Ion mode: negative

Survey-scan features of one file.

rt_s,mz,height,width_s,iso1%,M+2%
372,821.328,2.2e2,8,50,-
372,453.214,1.8e2,6,-,-
372,411.174,1.1e2,5,-,-
373,631.264,1.6e2,9,36,-
375,691.272,8.6e1,9,-,-
375,693.249,7.5e1,8,-,-
376,675.263,2.2e2,8,-,-
376,519.319,1.6e2,8,34,-
376,455.124,1.4e2,4,-,-
377,646.254,1.1e2,7,-,-
377,595.115,9.9e1,8,57,96
378,457.138,1.8e2,6,-,-
378,640.116,1.6e2,9,-,-
378,645.120,1.4e2,6,35,-
378,1187.457,1.4e2,7,-,-
378,557.118,1.3e2,9,-,-
378,819.316,9.2e1,7,47,-
378,625.093,8.2e1,9,-,-
378,1235.475,7.2e1,7,58,-
379,661.280,8.7e2,8,-,-
379,1139.326,4.1e2,8,59,62
379,615.282,3.8e2,5,47,-
379,641.120,3.1e2,8,36,106
379,803.320,2.2e2,7,44,-
379,1136.314,1.4e2,6,105,-
379,1189.478,1.2e2,8,-,-
379,624.102,8.2e1,4,-,-
379,555.120,7.3e1,13,-,-
379,636.116,7.2e1,10,-,-
379,452.185,6.9e1,5,-,-
379,479.123,6.5e1,9,-,-
379,834.338,6.5e1,5,-,-
379,1211.285,6.4e1,7,80,-
380,1083.404,2.9e3,6,52,24
380,1203.485,6.2e2,6,63,33
380,659.275,5.0e2,6,42,-
380,1201.478,3.2e2,6,70,-
380,669.080,2.4e2,8,32,51
380,666.079,2.0e2,8,-,-
380,667.076,1.9e2,8,-,-
380,263.078,1.7e2,6,-,-
380,668.082,1.6e2,8,-,-
380,541.199,1.6e2,9,33,-
380,203.057,1.6e2,6,-,-
380,663.087,1.5e2,10,35,69
380,143.035,1.1e2,6,-,-
380,1191.483,7.3e1,7,55,-
380,1040.405,6.9e1,6,-,-
380,101.025,6.8e1,7,-,-
380,1208.281,6.8e1,5,-,-
381,339.106,1.2e3,5,-,-
381,453.213,1.1e3,5,28,8
381,881.315,9.8e2,6,51,17
381,179.105,6.7e2,6,-,-
381,937.237,5.5e2,7,44,58
381,223.097,5.5e2,6,-,-
381,1001.399,5.1e2,5,52,31
381,340.114,3.3e2,5,-,-
381,934.231,2.0e2,5,-,-
381,999.392,1.9e2,5,-,-
381,935.228,1.9e2,5,-,-
381,679.258,1.4e2,7,-,-
381,395.031,1.4e2,6,-,-
381,439.035,1.3e2,5,-,-
381,133.014,1.3e2,5,-,-
381,736.162,1.1e2,4,-,-
381,987.378,9.8e1,6,-,-
381,941.235,9.4e1,5,-,-
381,341.122,9.2e1,8,-,-
381,115.003,6.7e1,4,-,-
382,1217.477,1.3e3,7,76,38
382,1171.477,3.2e2,8,70,29
382,969.382,2.0e2,3,-,-
382,180.113,1.4e2,5,-,-
382,135.118,1.3e2,4,-,-
382,397.030,6.5e1,5,-,-
383,1015.392,1.8e3,5,56,26
383,1217.481,1.4e3,8,70,35
383,1171.468,3.1e2,6,73,30
383,1233.479,1.2e2,9,77,-
383,1031.379,7.6e1,7,-,-
383,1274.402,7.4e1,6,107,72
384,675.272,4.0e3,6,43,15
384,631.280,1.5e3,5,40,-
384,629.264,1.4e3,6,42,-
384,691.268,5.6e2,6,45,15
384,1352.556,2.4e2,4,-,-
384,821.165,2.3e2,5,40,-
384,1305.552,2.0e2,4,84,-
384,819.166,1.8e2,6,78,-
384,776.184,1.3e2,6,-,-
384,774.175,1.2e2,5,-,-
384,585.272,1.2e2,5,-,-
384,777.190,1.0e2,7,-,-
384,723.255,9.9e1,5,-,-
384,734.193,7.8e1,8,-,-
384,1071.324,6.9e1,8,-,-
384,1337.554,6.7e1,8,-,-
385,731.195,3.5e2,6,-,-
385,687.198,1.6e2,6,40,-
385,729.195,1.1e2,4,45,-
385,777.171,1.1e2,7,-,-
385,1367.558,1.0e2,6,-,-
385,494.200,7.3e1,14,-,-
387,806.334,9.4e1,8,-,-
393,659.247,5.5e2,5,40,-
393,644.209,7.0e1,5,-,-
394,589.269,1.3e2,6,-,-
395,805.297,1.4e2,5,56,-
395,789.306,7.6e1,8,-,-
397,339.110,3.2e2,5,22,-
397,179.107,3.0e2,7,-,-
397,223.098,2.3e2,6,-,-
397,395.031,1.2e2,5,-,-
397,453.209,6.3e1,8,-,-
397,351.043,6.3e1,6,-,-
398,985.381,2.6e2,4,-,-
398,693.255,1.0e2,8,52,-
398,821.319,6.9e1,8,-,-
399,1188.460,1.0e2,6,-,-
399,225.115,9.6e1,10,-,-
400,631.276,7.1e2,6,-,-
400,701.186,2.2e2,8,50,69
400,1291.544,1.7e2,6,107,85
400,745.182,1.6e2,6,-,-
400,1187.482,1.3e2,6,-,-
400,1277.531,1.2e2,7,-,-
400,699.189,1.2e2,4,-,-
400,693.244,1.1e2,7,48,-
400,643.241,9.5e1,7,-,-
400,785.150,8.6e1,4,65,-
400,746.175,7.9e1,5,-,-
400,744.170,7.6e1,4,-,-
400,717.178,7.6e1,9,-,-
400,747.173,6.7e1,7,-,-
401,645.259,3.0e3,6,42,17
401,601.270,8.3e2,6,36,-
401,661.257,7.2e2,8,41,-
401,629.265,4.1e2,6,37,-
401,599.254,3.5e2,7,43,-
401,1291.527,2.7e2,6,68,-
401,617.265,2.6e2,8,-,-
401,701.179,2.6e2,8,42,58
401,585.271,2.4e2,6,43,-
401,657.194,1.3e2,6,-,-
401,789.152,1.3e2,8,71,-
401,649.264,1.2e2,13,-,-
401,687.203,9.4e1,4,-,-
409,481.138,3.1e2,8,30,-
409,805.331,7.8e1,7,-,-
410,647.260,1.3e2,11,-,-
410,365.126,9.3e1,6,30,-
410,1291.521,8.3e1,8,71,-
410,602.271,6.6e1,4,-,-
411,661.279,2.2e2,4,47,-
411,691.268,1.0e2,10,-,-
412,617.274,1.5e2,11,-,-
412,715.174,7.2e1,11,-,-
413,675.270,7.8e2,6,36,18
413,569.246,1.6e2,7,57,-
413,572.269,1.3e2,7,-,-
413,283.108,1.3e2,7,-,-
413,1263.498,1.2e2,7,93,-
413,731.190,9.8e1,7,-,-
413,329.117,9.4e1,9,35,-
413,585.266,8.8e1,9,-,-
413,660.259,8.6e1,10,-,-
413,1275.502,7.5e1,5,-,-
413,588.248,7.4e1,10,-,-
413,614.242,7.2e1,7,-,-
413,510.189,6.5e1,9,-,-
414,615.252,5.7e2,5,41,-
414,631.261,5.1e2,6,36,-
414,571.258,3.5e2,6,-,-
414,1247.506,3.0e2,6,77,39
414,466.201,1.2e2,8,36,-
414,1245.491,9.3e1,6,72,-
414,671.169,8.2e1,5,48,-
414,687.179,7.6e1,9,48,-
414,1229.488,6.4e1,5,-,-
418,689.252,1.2e2,9,-,-
420,673.276,6.7e1,8,-,-
425,707.297,1.0e2,18,-,-
427,479.121,7.4e1,9,-,-
428,773.308,7.8e1,7,-,-
429,659.265,6.8e1,11,-,-
430,205.123,1.7e2,7,14,-
430,365.126,1.6e2,7,23,-
430,249.115,1.5e2,10,14,-
430,421.046,1.1e2,7,-,-
431,613.268,2.2e2,9,33,36
433,601.274,7.8e1,7,-,-
442,249.115,7.0e1,10,-,-
443,291.183,8.3e1,7,-,-
449,629.249,6.3e1,21,-,-
452,707.293,9.7e1,8,42,-
452,615.247,8.2e1,11,-,-
453,659.243,2.5e2,7,45,-
453,643.260,1.0e2,10,-,-
454,673.253,1.1e2,7,-,-
454,615.256,9.6e1,10,-,-
454,735.346,6.3e1,6,48,-
455,569.247,1.6e2,9,-,-
457,160.893,6.3e1,72,-,-
484,563.109,7.3e1,7,-,-
508,597.253,1.2e2,12,41,-
544,530.093,1.1e2,7,-,-
545,530.085,8.0e1,11,-,-
614,721.369,1.5e2,7,43,-
614,675.365,1.1e2,7,36,-
624,562.319,1.0e2,8,27,-
629,593.276,6.4e1,9,-,-
706,265.151,9.1e1,13,20,-
713,1009.548,2.2e2,8,54,-
713,1010.546,1.4e2,7,-,-
726,540.335,1.5e2,8,28,-
727,819.459,5.0e2,7,48,18
754,445.238,1.0e2,12,27,-
758,485.289,9.3e1,14,34,-
762,485.282,8.8e1,9,-,-
783,847.493,6.6e1,6,51,-
797,481.259,8.3e1,10,-,-
812,865.449,6.6e1,13,-,-
834,555.287,1.2e2,20,36,-
857,483.276,8.2e1,19,25,27
918,116.926,2.5e2,146,-,-
922,713.185,6.9e1,48,-,-
937,925.235,9.8e1,65,-,-
940,926.241,6.3e1,62,-,-
951,171.102,2.0e2,5,-,-
996,200.860,1.0e2,52,-,-
1018,115.919,4.9e2,131,-,-
1018,100.933,2.2e2,97,-,-
1018,242.176,2.0e2,4,-,-
1018,117.925,7.0e1,8,-,-
1026,200.858,7.1e1,15,-,-
1028,200.860,6.8e1,32,-,-
1040,182.989,7.8e1,90,-,-
1061,520.913,7.6e1,6,-,-
1063,248.962,1.1e2,8,-,-
1063,316.952,8.6e1,8,11,-
1064,112.985,2.4e2,92,-,-
1073,103.921,6.3e1,13,-,-
1075,307.856,1.6e2,11,-,-
1075,102.950,1.1e2,14,-,-
1075,420.792,8.3e1,15,-,-
1076,146.938,1.6e2,13,-,-
1076,217.861,7.2e1,11,-,-
1078,352.856,2.8e2,9,-,-
1078,190.929,1.6e2,11,-,-
1078,469.781,1.2e2,7,-,-
1078,570.713,1.0e2,5,-,-
1078,262.858,7.4e1,7,-,-
1078,336.861,7.2e1,14,-,-
1079,541.709,7.7e1,13,-,-
1079,572.703,7.7e1,8,-,-
1083,564.646,6.4e1,6,-,-
1089,304.787,7.9e1,24,-,-
1091,305.789,7.0e1,17,-,-
1091,302.789,6.7e1,34,-,-
